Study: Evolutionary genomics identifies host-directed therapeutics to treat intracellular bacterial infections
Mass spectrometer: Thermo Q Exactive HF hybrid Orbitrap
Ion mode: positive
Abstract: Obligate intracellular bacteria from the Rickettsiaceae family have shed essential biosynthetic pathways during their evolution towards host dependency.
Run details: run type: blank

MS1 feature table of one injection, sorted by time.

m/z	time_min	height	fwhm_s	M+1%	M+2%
254.2114	0.61	2.3e5	3	-	-
343.1880	0.61	2.0e5	2	-	-
427.1541	0.61	1.6e5	3	-	-
294.2057	0.61	1.2e5	5	-	-
477.2466	0.61	1.2e5	4	-	-
410.1838	0.61	1.0e5	2	-	-
502.3739	0.61	9.9e4	10	-	-
434.3110	0.62	3.3e5	12	-	-
420.2406	0.62	3.1e5	3	-	-
516.3529	0.62	2.1e5	14	-	-
353.1740	0.62	2.0e5	3	-	-
500.3582	0.62	1.6e5	15	-	-
391.2454	0.62	1.5e5	13	-	-
548.3803	0.62	1.4e5	8	-	-
272.2219	0.62	1.4e5	2	-	-
487.3250	0.62	1.2e5	2	-	-
405.2478	0.62	1.2e5	3	-	-
511.2696	0.62	1.2e5	3	-	-
441.1894	0.62	1.1e5	7	-	-
433.2360	0.62	1.0e5	3	-	-
574.3957	0.62	1.0e5	8	-	-
368.3010	0.62	8.7e4	6	-	-
602.3902	0.62	8.4e4	7	-	-
581.2935	0.62	8.4e4	3	-	-
527.3195	0.62	7.7e4	8	-	-
474.3420	0.63	2.5e5	12	-	-
341.2323	0.63	1.8e5	3	-	-
546.3646	0.63	1.8e5	10	-	-
489.3241	0.63	1.5e5	4	-	-
288.9218	0.63	1.5e5	151	-	-
528.3533	0.63	1.5e5	10	-	-
473.3286	0.63	9.2e4	5	-	-
376.2496	0.63	9.2e4	3	-	-
322.2851	0.63	8.5e4	61	-	-
384.2744	0.63	8.5e4	4	-	-
451.3634	0.64	2.6e5	3	-	-
369.2264	0.64	2.4e5	11	-	-
423.2890	0.64	2.4e5	2	32	-
348.2186	0.64	1.8e5	3	-	-
488.3581	0.64	1.8e5	11	-	-
386.2900	0.64	1.7e5	7	-	-
363.2142	0.64	1.5e5	3	-	-
597.3252	0.64	1.3e5	11	-	-
470.3118	0.64	1.0e5	6	-	-
442.3531	0.64	1.0e5	4	-	-
321.2045	0.64	8.5e4	4	-	-
549.3067	0.64	8.4e4	2	-	-
469.3931	0.64	7.4e4	4	-	-
357.2263	0.64	6.7e4	3	-	-
500.3795	0.64	3.5e5	2	30	-
313.1986	0.64	2.5e5	2	-	-
426.3063	0.64	1.8e5	2	-	-
309.1307	0.64	9.1e4	8	-	-
616.4061	0.64	8.1e4	7	-	-
486.3791	0.64	7.6e4	7	-	-
759.2226	0.64	7.4e4	7	-	-
267.1952	0.65	1.2e5	6	-	-
474.3239	0.65	1.1e5	5	-	-
564.3019	0.65	8.9e4	2	-	-
505.3172	0.65	8.5e4	6	-	-
226.1801	0.65	8.2e4	3	-	-
479.3000	0.65	8.1e4	6	-	-
240.2322	0.66	1.8e5	2	-	-
530.3690	0.66	1.4e5	14	-	-
542.3692	0.66	1.0e5	10	-	-
337.1790	0.66	9.0e4	2	-	-
365.2778	0.66	8.5e4	1	-	-
439.1731	0.66	8.3e4	3	-	-
456.3685	0.66	7.1e4	5	-	-
558.3281	0.66	7.0e4	1	-	-
387.2370	0.66	6.6e4	5	-	-
476.3581	0.67	1.1e5	5	-	-
351.2542	0.67	9.4e4	15	-	-
535.2885	0.67	8.0e4	9	-	-
599.3403	0.67	7.3e4	5	-	-
417.2656	0.67	7.2e4	3	-	-
299.1829	0.67	2.0e5	3	-	-
453.2823	0.67	2.0e5	10	-	-
225.1962	0.67	8.6e4	3	-	-
311.2214	0.67	7.1e4	5	-	-
277.2010	0.68	1.5e5	2	-	-
618.3850	0.68	8.4e4	5	-	-
511.3247	0.68	8.0e4	5	-	-
413.2664	0.68	7.4e4	6	-	-
437.2881	0.68	7.4e4	7	-	-
255.1568	0.68	1.2e5	2	-	-
488.3029	0.68	9.4e4	4	-	-
269.2950	0.68	2.3e5	3	24	-
416.3368	0.68	8.6e4	10	-	-
294.2274	0.69	1.0e5	3	-	-
406.2933	0.69	9.3e4	5	-	-
271.0027	0.69	9.2e4	2	-	-
430.3527	0.69	8.1e4	7	-	-
272.2583	0.70	1.2e5	3	-	-
384.3107	0.70	9.7e4	5	-	-
493.2583	0.70	6.8e4	5	-	-
544.3848	0.70	1.0e5	10	-	-
330.2637	0.71	1.0e5	8	-	-
379.2460	0.71	1.0e5	7	-	-
516.3337	0.71	9.7e4	5	-	-
402.3213	0.71	8.6e4	7	-	-
455.3876	0.71	7.5e4	3	-	-
311.1261	0.71	2.4e5	3	-	-
415.2115	0.71	1.8e5	4	-	-
432.2382	0.71	1.4e5	3	-	-
358.2222	0.71	6.9e4	6	-	-
502.3181	0.71	6.8e4	4	-	-
382.2798	0.71	6.7e4	1	-	-
558.4208	0.72	1.7e5	3	46	-
554.4263	0.72	1.5e5	3	34	-
484.3478	0.72	1.0e5	2	-	-
302.9172	0.72	1.2e5	3	-	-
437.1938	0.72	8.1e4	4	-	-
256.2270	0.72	2.1e5	4	-	-
393.2613	0.72	1.5e5	5	-	-
318.3001	0.72	8.3e4	5	-	-
298.0468	0.72	7.6e4	3	-	-
525.2477	0.72	7.5e4	3	-	-
335.2192	0.73	2.2e5	5	-	-
285.2899	0.73	9.6e4	2	-	-
278.2092	0.73	1.5e5	4	-	-
301.2846	0.73	1.5e5	2	-	-
313.2370	0.73	1.0e5	6	-	-
301.1472	0.74	1.2e5	100	-	-
541.4502	0.74	1.1e5	2	-	-
328.1757	0.74	8.6e4	9	-	-
344.2795	0.74	8.2e4	5	-	-
387.1926	0.75	3.5e5	3	-	-
409.1747	0.75	1.8e5	2	-	-
469.2957	0.75	1.2e5	3	-	-
302.1404	0.75	1.1e5	89	-	-
513.3228	0.75	1.1e5	2	73	-
535.3344	0.75	1.0e5	2	60	-
358.2951	0.75	8.8e4	5	-	-
600.4687	0.75	8.4e4	9	-	-
483.4087	0.75	6.8e4	8	-	-
409.2564	0.75	2.9e5	7	-	-
527.4349	0.75	8.8e4	4	-	-
369.2636	0.75	7.8e4	6	-	-
540.4470	0.76	3.8e5	3	-	-
523.4204	0.76	1.9e5	3	-	-
374.2900	0.76	1.6e5	11	-	-
744.4533	0.76	1.5e5	3	-	-
343.1310	0.76	1.4e5	4	-	-
832.5055	0.76	1.3e5	2	-	-
656.4002	0.76	1.1e5	4	-	-
423.2723	0.76	1.1e5	3	-	-
788.4793	0.76	1.5e5	2	-	-
509.2536	0.76	1.4e5	5	-	-
339.5253	0.76	1.0e5	2	-	-
279.1800	0.76	9.2e4	4	-	-
388.1964	0.76	8.8e4	2	-	-
876.5321	0.76	8.0e4	3	-	-
703.5349	0.77	4.1e5	1	-	-
379.2352	0.77	2.5e5	2	-	-
340.9163	0.77	2.2e5	2	-	-
301.7890	0.77	2.1e5	3	-	-
700.4265	0.77	1.9e5	3	-	-
504.2980	0.77	1.4e5	4	-	-
612.3748	0.77	1.4e5	3	-	-
458.3475	0.77	1.3e5	15	-	-
456.4166	0.77	1.2e5	3	-	-
388.3421	0.77	1.2e5	10	-	-
520.3318	0.77	1.1e5	5	-	-
514.3744	0.77	1.0e5	4	-	-
388.3057	0.77	9.4e4	11	-	-
276.1989	0.77	9.2e4	3	-	-
301.7958	0.77	4.0e5	2	-	-
337.1044	0.77	1.9e5	3	-	-
458.3954	0.77	1.8e5	2	-	-
758.2218	0.77	1.3e5	7	-	-
354.2977	0.77	1.3e5	2	-	-
568.3488	0.77	1.1e5	2	-	-
500.3948	0.77	1.0e5	3	-	-
220.9345	0.77	1.0e5	13	-	-
228.2684	0.77	9.9e4	3	-	-
377.2304	0.77	9.8e4	4	-	-
343.0588	0.77	9.6e4	2	-	-
343.0483	0.77	9.3e4	3	-	-
327.0781	0.77	9.0e4	5	-	-
451.3040	0.77	8.2e4	4	-	-
226.1801	0.77	7.7e4	6	-	-
685.2034	0.77	7.5e4	7	-	-
371.3153	0.77	7.1e4	6	-	-
411.2733	0.77	6.7e4	10	-	-
509.3095	0.78	1.3e5	14	-	-
336.3108	0.78	1.0e5	7	-	-
523.3256	0.78	8.1e4	9	-	-
327.2013	0.78	7.3e4	4	-	-
251.1855	0.79	2.5e5	100	-	-
360.3107	0.79	2.1e5	38	-	-
416.3737	0.79	1.1e5	5	-	-
288.2532	0.79	8.5e4	6	-	-
316.2564	0.79	1.4e5	45	-	-
381.2621	0.79	9.6e4	12	-	-
298.2738	0.79	7.5e4	5	-	-
386.2901	0.79	6.6e4	5	-	-
442.3525	0.80	1.2e5	12	-	-
616.4639	0.80	1.7e5	3	35	-
441.2096	0.80	7.4e4	4	-	-
429.2827	0.81	7.4e4	3	-	-
288.1957	0.81	6.7e4	3	-	-
315.1779	0.81	6.5e4	4	-	-
295.2266	0.82	8.6e4	7	-	-
272.2583	0.82	1.6e5	3	24	-
307.2476	0.84	1.5e5	5	20	-
397.2566	0.84	1.1e5	6	-	-
623.3034	0.84	1.6e5	3	37	-
502.3738	0.84	7.9e4	7	-	-
618.3486	0.85	2.6e5	3	37	-
338.2382	0.85	1.3e5	49	-	-
398.1736	0.86	1.1e5	5	-	-
352.3209	0.86	4.3e5	5	23	-
263.2216	0.86	1.7e5	2	15	-
332.2794	0.86	1.5e5	22	-	-
368.3007	0.87	1.5e5	4	-	-
346.2951	0.87	1.4e5	22	-	-
544.3858	0.87	1.2e5	4	-	-
227.2481	0.87	1.0e5	2	-	-
412.3272	0.87	7.7e4	3	-	-
567.3762	0.87	6.6e4	2	-	-
425.1348	0.87	7.1e4	5	-	-
442.1246	0.87	6.7e4	6	-	-
357.1468	0.88	3.3e5	5	21	-
392.3134	0.88	2.0e5	5	-	-
400.3066	0.88	7.5e4	4	-	-
405.2612	0.88	9.3e4	4	-	-
334.3104	0.88	8.2e4	5	-	-
384.3108	0.88	7.0e4	6	-	-
383.2789	0.88	6.8e4	4	-	-
503.3476	0.88	6.5e4	2	-	-
451.3203	0.89	9.7e4	2	-	-
470.3836	0.89	8.0e4	5	-	-
406.2929	0.89	7.4e4	5	-	-
270.3154	0.90	2.6e5	3	23	-
674.5052	0.91	1.1e5	3	-	-
390.2977	0.91	1.1e5	13	33	-
612.5048	0.91	9.3e4	3	-	-
350.3054	0.91	1.4e5	5	-	-
371.3267	0.92	3.7e5	2	26	-
495.3294	0.93	7.3e4	9	-	-
293.1351	0.95	3.8e5	3	12	-
327.0778	0.95	9.3e4	4	-	-
394.2548	0.95	7.7e4	3	-	-
380.2396	0.96	1.1e5	3	26	-
315.1169	0.96	7.1e4	3	-	-
365.2896	0.96	9.1e4	3	-	-
382.3163	0.97	4.0e5	4	20	-
416.3369	0.97	1.1e5	6	-	-
561.2210	0.98	1.9e5	4	32	-
556.2655	0.98	3.7e5	4	-	-
330.9486	0.99	9.9e4	3	-	-
584.2986	0.99	7.0e4	4	38	-
557.2692	0.99	1.2e5	4	22	-
323.1230	0.99	8.3e4	3	-	-
300.2896	1.00	6.6e4	3	-	-
577.3847	1.01	3.7e5	2	29	-
368.3158	1.01	9.9e4	8	-	-
368.3008	1.01	9.8e4	70	-	-
366.2997	1.01	8.6e4	4	-	-
339.1577	1.02	8.2e4	4	-	-
496.3039	1.02	8.0e4	2	-	-
416.2676	1.03	7.1e4	4	-	-
412.1895	1.03	9.1e4	5	27	-
371.1627	1.04	2.9e5	7	22	-
302.3053	1.04	2.2e5	5	-	-
437.3739	1.05	8.1e4	3	-	-
294.2638	1.05	3.1e5	3	18	-
299.2193	1.05	1.7e5	3	-	-
322.2952	1.05	8.5e4	3	-	-
320.2561	1.05	7.8e4	5	-	-
732.5471	1.05	7.3e4	4	-	-
321.2636	1.06	1.6e5	3	18	-
426.3428	1.06	1.1e5	3	-	-
308.2795	1.06	8.7e4	2	-	-
470.3686	1.06	9.4e4	3	-	-
338.2900	1.06	2.0e5	3	20	-
329.3161	1.06	9.8e4	3	-	-
460.2932	1.07	9.1e4	3	-	-
435.3084	1.08	6.5e4	5	-	-
359.2403	1.08	1.3e5	130	-	-
577.3846	1.09	3.7e5	3	30	9
523.4949	1.09	1.8e5	3	30	-
444.3546	1.09	8.8e4	3	-	-
509.4793	1.09	1.6e5	3	40	-
318.3001	1.09	9.9e4	4	26	-
365.1359	1.10	1.4e5	4	26	-
421.2926	1.10	7.7e4	17	-	-
377.2661	1.11	2.5e5	5	-	-
296.2584	1.11	8.5e4	5	-	-
400.3417	1.11	8.3e4	5	-	-
504.3197	1.11	7.9e4	3	-	-
372.3103	1.12	8.6e4	5	-	-
386.3264	1.12	8.1e4	4	-	-
352.3210	1.13	1.2e5	11	-	-
392.3134	1.13	1.1e5	8	-	-
450.2905	1.13	9.8e4	3	-	-
440.3585	1.14	1.0e5	4	-	-
256.2999	1.14	1.8e5	3	15	-
548.3462	1.14	9.1e4	4	-	-
228.2687	1.15	9.6e4	3	-	-
344.1856	1.16	9.8e4	4	33	-
451.3042	1.16	8.8e4	7	-	-
358.2010	1.16	2.2e5	4	-	-
414.2639	1.16	2.0e5	3	-	-
351.0993	1.16	2.5e5	4	22	13
400.2482	1.17	9.8e4	3	28	-
592.3728	1.17	8.9e4	4	-	-
242.2842	1.18	3.4e5	3	18	-
355.2244	1.18	8.1e4	3	-	-
522.3193	1.19	1.8e5	6	36	-
374.3263	1.19	8.3e4	3	-	-
423.3085	1.20	7.2e4	7	-	-
609.8811	1.23	8.0e4	3	46	-
272.2583	1.23	1.8e5	3	16	-
368.3159	1.23	1.0e5	6	-	-
631.3924	1.23	9.8e4	3	64	-
587.3665	1.24	1.6e5	3	79	-
625.5627	1.24	7.1e4	4	-	-
609.3793	1.24	9.6e4	3	38	-
477.3004	1.24	6.7e4	4	-	-
565.3530	1.25	1.8e5	3	75	-
444.3087	1.25	1.6e5	3	27	-
462.3424	1.25	7.7e4	4	42	-
554.2877	1.25	7.3e4	2	-	-
1025.6240	1.25	7.2e4	3	-	-
421.2326	1.25	3.2e5	3	20	-
543.3405	1.25	2.1e5	4	57	-
521.3268	1.25	1.7e5	4	75	-
378.2487	1.25	6.7e4	3	-	-
354.3362	1.26	2.3e5	3	31	-
361.2221	1.26	1.7e5	3	22	-
392.2645	1.26	1.0e5	3	-	-
472.3406	1.26	9.2e4	3	-	-
448.3268	1.26	7.9e4	4	41	-
457.3038	1.26	8.1e4	3	46	-
459.4521	1.26	7.5e4	3	-	-
499.3141	1.26	1.8e5	3	52	-
572.3354	1.26	1.3e5	3	37	-
406.2799	1.26	1.1e5	3	-	-
417.4048	1.26	8.0e4	3	-	-
1024.6208	1.26	7.5e4	4	-	-
936.5681	1.27	1.8e5	3	53	17
385.1782	1.27	1.8e5	9	-	-
892.5419	1.28	1.7e5	4	62	24
980.5942	1.28	1.3e5	3	55	-
392.3132	1.28	1.8e5	6	-	-
336.3259	1.28	9.0e4	4	-	-
848.5156	1.28	1.9e5	4	54	18
760.4629	1.28	1.5e5	4	53	16
348.2875	1.28	8.4e4	4	-	-
370.3315	1.30	1.8e5	6	22	-
804.4894	1.30	1.7e5	4	56	21
484.3839	1.30	1.5e5	3	30	-
532.3850	1.30	7.2e4	3	-	-
291.2528	1.30	3.2e5	3	17	-
352.3058	1.30	1.9e5	3	18	-
396.3321	1.30	1.9e5	3	19	-
335.2790	1.30	1.5e5	3	18	-
313.2348	1.30	9.5e4	3	-	-
528.4101	1.30	8.7e4	3	34	-
356.2792	1.30	6.8e4	3	-	-
440.3583	1.30	2.4e5	3	24	-
716.4367	1.30	1.4e5	4	50	-
308.2793	1.31	2.1e5	3	20	-
321.1664	1.31	3.4e5	3	15	12
408.2712	1.31	1.2e5	3	-	-
672.4102	1.31	1.1e5	4	51	-
422.2866	1.31	9.5e4	3	-	-
530.2880	1.32	3.0e5	3	35	-
488.3594	1.32	7.8e4	7	-	-
628.3840	1.33	8.4e4	4	-	-
516.3887	1.33	6.6e4	3	-	-
498.3994	1.33	9.2e4	4	25	-
667.4660	1.33	9.0e4	3	-	-
515.3843	1.34	1.4e5	3	-	-
489.4265	1.34	6.5e4	5	32	-
466.3507	1.36	2.1e5	5	28	-
369.3111	1.36	8.3e4	3	-	-
531.4734	1.37	7.8e4	5	-	-
298.2741	1.37	7.1e4	7	-	-
471.3792	1.38	7.6e4	3	31	-
473.4680	1.39	8.2e4	3	38	-
332.3311	1.40	1.0e5	4	-	-
417.4049	1.40	9.6e4	3	-	-
354.3363	1.40	2.6e5	3	28	-
459.4523	1.41	1.1e5	3	-	-
399.3585	1.42	1.6e5	3	31	-
270.1852	1.42	1.1e5	3	29	-
320.2560	1.42	7.2e4	7	-	-
619.4445	1.46	1.3e5	5	39	-
287.1552	1.47	9.2e4	2	-	-
471.3795	1.48	7.1e4	3	-	-
551.3809	1.50	2.6e5	3	27	-
528.3929	1.50	2.3e5	3	-	-
413.2664	1.50	8.2e4	50	-	-
402.3207	1.51	1.1e5	3	27	-
281.2950	1.52	2.1e5	3	21	-
526.3953	1.52	1.0e5	3	-	-
570.4205	1.52	7.5e4	2	35	-
